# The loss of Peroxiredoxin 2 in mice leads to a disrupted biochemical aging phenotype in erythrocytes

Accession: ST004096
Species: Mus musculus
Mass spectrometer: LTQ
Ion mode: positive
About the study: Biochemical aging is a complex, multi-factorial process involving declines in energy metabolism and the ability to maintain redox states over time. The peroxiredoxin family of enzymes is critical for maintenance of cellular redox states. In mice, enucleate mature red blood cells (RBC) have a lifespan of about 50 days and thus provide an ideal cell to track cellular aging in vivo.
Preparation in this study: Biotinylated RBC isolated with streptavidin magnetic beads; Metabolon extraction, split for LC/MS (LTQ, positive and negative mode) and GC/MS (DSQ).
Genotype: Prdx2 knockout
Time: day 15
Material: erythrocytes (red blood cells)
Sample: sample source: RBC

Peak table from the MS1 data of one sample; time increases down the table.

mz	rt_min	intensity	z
411.1	3.53	4.9e4	-
178.1	3.53	3.0e4	-
313.1	3.54	3.4e4	-
342.8	3.54	1.2e4	-
447.9	3.54	4.9e4	-
384.9	3.54	3.4e4	-
322.1	3.54	1.4e4	-
456.4	3.54	1.3e4	-
398.1	3.54	1.2e4	-
332.9	3.54	1.2e4	-
219.1	3.55	8.4e4	-
359.3	3.55	6.2e4	-
241.0	3.55	5.7e4	-
220.1	3.55	4.5e4	-
448.8	3.55	3.4e4	-
581.0	3.55	3.3e4	-
426.1	3.55	3.3e4	-
314.1	3.55	3.2e4	-
419.1	3.55	2.6e4	-
598.8	3.55	2.4e4	-
603.9	3.55	2.4e4	-
399.3	3.55	2.3e4	-
316.8	3.55	2.1e4	-
311.4	3.55	2.1e4	-
605.0	3.55	1.7e4	-
305.1	3.55	1.7e4	-
290.0	3.55	1.6e4	-
350.9	3.55	1.6e4	-
420.2	3.55	1.3e4	-
468.2	3.55	1.1e4	-
331.5	3.55	1.1e4	-
383.9	3.55	7.8e4	-
594.1	3.55	4.9e4	-
386.2	3.55	2.1e4	-
431.5	3.55	2.0e4	-
599.9	3.55	1.9e4	-
429.2	3.55	1.6e4	-
612.0	3.55	1.3e4	-
423.1	3.56	7.2e4	-
382.0	3.56	6.2e4	-
